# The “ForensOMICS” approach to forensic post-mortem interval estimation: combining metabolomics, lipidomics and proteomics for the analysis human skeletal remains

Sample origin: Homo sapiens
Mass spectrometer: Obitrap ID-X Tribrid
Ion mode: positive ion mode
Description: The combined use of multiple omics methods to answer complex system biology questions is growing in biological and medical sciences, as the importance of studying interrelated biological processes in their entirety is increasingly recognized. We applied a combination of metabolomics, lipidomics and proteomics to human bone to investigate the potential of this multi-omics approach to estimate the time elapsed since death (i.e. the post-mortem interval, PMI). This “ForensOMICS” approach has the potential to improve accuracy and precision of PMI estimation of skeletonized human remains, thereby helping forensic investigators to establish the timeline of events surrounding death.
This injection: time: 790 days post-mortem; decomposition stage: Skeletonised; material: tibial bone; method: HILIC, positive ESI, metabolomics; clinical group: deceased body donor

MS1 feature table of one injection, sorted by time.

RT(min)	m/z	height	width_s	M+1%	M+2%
8.17	371.2285	1.1e5	7	-	-
8.17	647.9319	6.1e4	7	-	-
8.17	537.7456	5.8e4	8	-	-
8.17	442.2654	5.3e4	5	-	-
8.17	202.1544	5.0e4	4	-	-
8.18	280.1050	1.6e5	3	-	-
8.18	453.2816	4.7e4	3	-	-
8.19	188.0700	1.1e5	6	-	-
8.19	205.0966	6.3e4	6	-	-
8.19	394.1848	5.6e4	7	-	-
8.19	356.2287	4.9e4	11	-	-
8.20	264.1312	5.4e4	3	-	-
8.20	521.7714	8.2e4	8	-	-
8.20	455.2244	5.8e4	7	-	-
8.21	494.8109	2.4e5	3	12	-
8.21	184.9850	1.7e5	10	-	-
8.21	303.8829	1.6e5	4	-	-
8.21	471.7949	1.5e5	3	-	-
8.21	172.1439	1.5e5	5	-	-
8.21	470.8109	1.4e5	3	-	-
8.21	139.9874	1.1e5	8	-	-
8.21	306.8915	9.6e4	5	-	-
8.21	186.9804	7.6e4	10	-	-
8.21	140.9952	7.2e4	8	-	-
8.21	364.1973	7.0e4	5	-	-
8.21	453.7846	5.8e4	5	-	-
8.21	570.7111	4.9e4	4	-	-
8.21	427.8137	4.7e4	4	-	-
8.21	161.9691	4.6e4	12	-	-
8.22	247.1281	9.0e4	5	-	-
8.22	143.9585	7.4e4	10	-	-
8.22	436.1802	5.9e4	5	-	-
8.22	327.1767	5.5e4	3	-	-
8.22	427.1967	4.9e4	5	-	-
8.23	126.0544	2.6e5	3	-	-
8.23	653.3245	7.2e4	6	40	-
8.23	173.4612	6.5e4	5	-	-
8.23	328.2658	4.7e4	26	-	-
8.24	414.1977	1.1e5	4	-	-
8.25	481.2397	1.9e5	6	33	-
8.25	410.2029	1.8e5	5	21	-
8.25	230.1604	8.3e4	3	-	-
8.25	502.1957	6.4e4	3	-	-
8.25	410.2505	5.6e4	4	-	-
8.25	682.3506	5.1e4	5	-	-
8.26	203.1384	1.1e5	5	-	-
8.26	578.0771	5.5e4	7	-	-
8.26	774.3759	5.1e4	4	-	-
8.29	313.1973	1.3e5	5	20	-
8.30	131.1174	2.3e5	2	7	-
8.30	169.0966	8.3e4	4	-	-
8.30	208.1050	4.6e4	4	-	-
8.32	114.0909	1.5e5	5	-	-
8.32	329.1446	1.1e5	7	-	-
8.32	301.1973	7.4e4	6	-	-
8.32	141.0766	6.0e4	5	-	-
8.33	254.1127	5.7e4	6	-	-
8.34	216.1336	1.7e5	4	-	-
8.34	238.1155	6.9e4	4	-	-
8.34	750.3764	4.6e4	5	-	-
8.35	748.0339	2.4e5	26	25	-
8.35	689.4902	2.0e5	4	-	-
8.35	202.1544	1.9e5	3	-	-
8.35	242.1604	1.4e5	4	-	-
8.35	254.1602	1.3e5	3	-	-
8.35	328.2321	1.0e5	4	-	-
8.35	345.2126	9.0e4	9	-	-
8.35	731.4570	8.6e4	18	-	-
8.35	484.2395	8.5e4	8	-	-
8.35	624.4539	8.3e4	7	-	-
8.35	423.2233	8.2e4	3	-	-
8.35	592.4175	8.0e4	2	-	-
8.35	571.3436	8.0e4	3	54	-
8.35	462.2341	7.2e4	4	-	-
8.35	593.2549	6.4e4	4	-	-
8.35	993.7464	5.3e4	5	-	-
8.35	556.2715	5.1e4	5	-	-
8.35	601.3287	5.0e4	3	-	-
8.35	775.9847	4.9e4	9	-	-
8.36	166.0833	1.1e5	3	-	-
8.36	766.4065	8.8e4	3	66	-
8.36	672.3659	7.5e4	5	-	-
8.36	342.2126	7.1e4	4	-	-
8.36	819.5093	6.0e4	9	-	-
8.36	144.5902	5.9e4	3	-	-
8.36	611.0520	5.4e4	4	-	-
8.36	479.3083	5.3e4	3	-	-
8.36	581.2918	4.6e4	6	-	-
8.37	368.2291	5.1e4	5	-	-
8.38	627.3081	1.2e5	5	-	-
8.38	301.1861	8.8e4	3	-	-
8.38	485.2355	6.6e4	9	-	-
8.38	583.0748	5.4e4	6	-	-
8.38	964.7137	4.9e4	3	-	-
8.39	533.7166	7.0e4	6	-	-
8.39	599.2479	4.7e4	6	-	-
8.40	552.6849	8.4e4	9	-	-
8.41	444.2084	1.2e5	6	-	-
8.41	261.1801	7.4e4	5	-	-
8.41	753.9724	5.8e4	12	-	-
8.41	668.3348	4.7e4	8	-	-
8.42	537.6758	9.1e4	7	-	-
8.42	349.1829	6.3e4	6	-	-
8.42	435.2231	5.0e4	3	-	-
8.42	493.9839	4.9e4	6	-	-
8.43	601.9399	1.4e5	17	-	-
8.43	173.4606	1.3e5	10	-	-
8.43	156.0417	1.1e5	5	-	-
8.43	572.4318	1.0e5	2	-	-
8.43	169.1694	9.3e4	6	-	-
8.43	581.7017	7.8e4	5	-	-
8.43	263.0079	7.7e4	3	-	-
8.43	430.2638	6.3e4	10	-	-
8.43	176.1276	6.0e4	5	-	-
8.43	540.3258	5.7e4	4	-	-
8.43	349.8912	5.4e4	3	-	-
8.43	118.4502	1.8e5	4	-	-
8.43	271.1757	1.7e5	6	-	-
8.43	117.7234	1.6e5	5	-	-
8.43	463.1908	1.5e5	5	-	-
8.43	497.2348	1.4e5	4	-	-
8.43	226.1543	1.4e5	4	-	-
8.43	400.1822	1.2e5	6	-	-
8.43	689.9921	1.0e5	40	87	-
8.43	596.7118	6.7e4	7	-	-
8.43	563.4023	6.5e4	10	-	-
8.43	293.1578	5.4e4	5	-	-
8.43	696.3663	4.9e4	8	-	-
8.43	333.2238	4.6e4	4	-	-
8.45	118.0693	2.3e5	4	-	-
8.45	117.7255	1.7e5	4	-	-
8.45	118.4481	1.7e5	5	-	-
8.45	118.0748	1.2e5	4	-	-
8.45	775.4830	9.0e4	4	-	-
8.45	454.2653	8.2e4	3	-	-
8.45	118.0766	7.7e4	6	-	-
8.45	607.0940	7.6e4	11	-	-
8.45	396.1874	7.3e4	3	-	-
8.45	103.9552	5.0e4	4	-	-
8.46	470.2237	7.0e4	4	-	-
8.46	611.0526	5.0e4	4	-	-
8.47	118.1023	1.7e5	3	-	-
8.47	354.2130	1.6e5	4	-	-
8.47	426.1980	1.5e5	10	24	-
8.47	567.0256	8.3e4	8	-	-
8.47	880.1115	8.3e4	5	-	-
8.47	200.1136	8.0e4	4	-	-
8.47	216.1448	7.8e4	12	-	-
8.47	577.7428	7.7e4	10	-	-
8.47	731.9592	7.5e4	11	-	-
8.47	471.2199	7.3e4	4	-	-
8.47	740.4630	6.7e4	6	-	-
8.47	558.4165	6.6e4	7	-	-
8.47	599.3783	6.3e4	4	113	-
8.47	498.3026	6.3e4	4	-	-
8.47	240.1798	6.2e4	15	-	-
8.47	376.1955	6.1e4	3	-	-
8.47	428.2133	6.0e4	5	-	-
8.47	621.8932	6.0e4	8	-	-
8.47	372.2353	5.8e4	3	-	-
8.47	550.4180	5.7e4	15	-	-
8.47	528.4057	5.6e4	5	-	-
8.47	493.2735	5.5e4	3	-	-
8.48	357.2126	9.9e4	4	-	-
8.48	398.2392	7.2e4	5	-	-
8.48	372.2233	4.8e4	6	-	-
8.49	756.0312	1.1e5	14	-	-
8.49	416.2849	8.4e4	11	-	-
8.49	592.4187	8.2e4	2	-	-
8.49	705.3184	5.6e4	5	-	-
8.49	609.3876	5.3e4	4	-	-
8.49	539.0486	4.7e4	5	-	-
8.50	370.1719	6.9e4	5	-	-
8.52	200.1388	2.3e5	4	-	-
8.52	512.2454	1.1e5	5	-	-
8.52	337.1860	9.3e4	8	-	-
8.52	493.6494	7.9e4	5	-	-
8.52	215.0921	7.8e4	4	-	-
8.52	222.1207	6.5e4	3	-	-
8.52	534.2274	5.8e4	3	-	-
8.52	601.3329	5.7e4	4	-	-
8.52	511.2500	5.6e4	7	-	-
8.52	449.2478	4.7e4	2	-	-
8.52	384.2352	4.6e4	5	-	-
8.52	196.1051	4.6e4	5	-	-
8.53	413.2504	6.7e4	5	-	-
8.55	244.1649	7.1e4	5	-	-
8.55	412.2550	5.3e4	4	-	-
8.55	415.2542	5.2e4	13	-	-
8.56	609.2981	1.3e5	5	33	-
8.56	391.1973	4.9e4	3	-	-
8.57	345.1440	1.8e5	4	19	-
8.57	538.2611	1.6e5	5	32	-
8.57	560.2429	9.9e4	5	-	-
8.57	631.2800	8.9e4	4	30	-
8.57	381.1746	4.9e4	5	-	-
8.58	173.4618	1.2e5	3	-	-
8.58	313.1976	9.5e4	3	-	-
8.58	285.1915	8.9e4	5	25	-
8.58	132.0763	7.6e4	3	-	-
